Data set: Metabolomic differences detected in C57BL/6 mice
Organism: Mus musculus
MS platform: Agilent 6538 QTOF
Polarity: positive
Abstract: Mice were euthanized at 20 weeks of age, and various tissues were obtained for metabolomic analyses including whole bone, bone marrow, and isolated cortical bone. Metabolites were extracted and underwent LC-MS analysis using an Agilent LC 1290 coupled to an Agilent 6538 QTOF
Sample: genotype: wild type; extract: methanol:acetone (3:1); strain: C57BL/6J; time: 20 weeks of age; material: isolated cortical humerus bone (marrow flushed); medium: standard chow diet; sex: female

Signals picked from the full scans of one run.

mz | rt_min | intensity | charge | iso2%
271.915 | 4.32 | 1.6e3 | - | -
898.768 | 4.32 | 1.6e3 | - | -
858.783 | 4.32 | 1.3e3 | - | -
121.086 | 4.34 | 9.8e3 | - | -
416.910 | 4.34 | 6.8e3 | - | -
366.896 | 4.34 | 3.5e3 | - | -
699.369 | 4.34 | 2.7e3 | - | -
170.982 | 4.34 | 2.5e3 | - | -
481.940 | 4.34 | 2.2e3 | - | -
644.912 | 4.34 | 2.0e3 | - | -
435.984 | 4.34 | 2.0e3 | - | -
208.147 | 4.34 | 1.9e3 | - | -
694.806 | 4.34 | 1.8e3 | - | -
968.748 | 4.34 | 1.7e3 | 1 | -
1024.716 | 4.34 | 1.6e3 | 1 | 82
773.818 | 4.34 | 1.5e3 | - | -
695.805 | 4.34 | 1.5e3 | - | -
841.804 | 4.34 | 1.4e3 | - | -
691.381 | 4.34 | 1.4e3 | - | -
305.957 | 4.37 | 5.3e3 | - | -
362.685 | 4.37 | 4.6e3 | - | -
111.088 | 4.37 | 3.6e3 | - | -
724.459 | 4.37 | 3.5e3 | - | -
432.889 | 4.37 | 3.3e3 | - | -
710.913 | 4.37 | 2.8e3 | - | -
552.883 | 4.37 | 2.8e3 | - | -
631.898 | 4.37 | 2.6e3 | - | -
863.415 | 4.37 | 2.6e3 | - | -
663.870 | 4.37 | 2.5e3 | - | -
333.957 | 4.37 | 2.3e3 | - | -
789.911 | 4.37 | 2.1e3 | - | -
418.908 | 4.37 | 2.0e3 | - | -
505.829 | 4.37 | 2.0e3 | - | -
684.895 | 4.37 | 1.9e3 | - | -
710.412 | 4.37 | 1.8e3 | - | -
594.874 | 4.37 | 1.6e3 | - | -
715.855 | 4.37 | 1.6e3 | - | -
705.831 | 4.37 | 1.5e3 | - | -
420.005 | 4.37 | 1.5e3 | - | -
513.893 | 4.37 | 1.4e3 | - | -
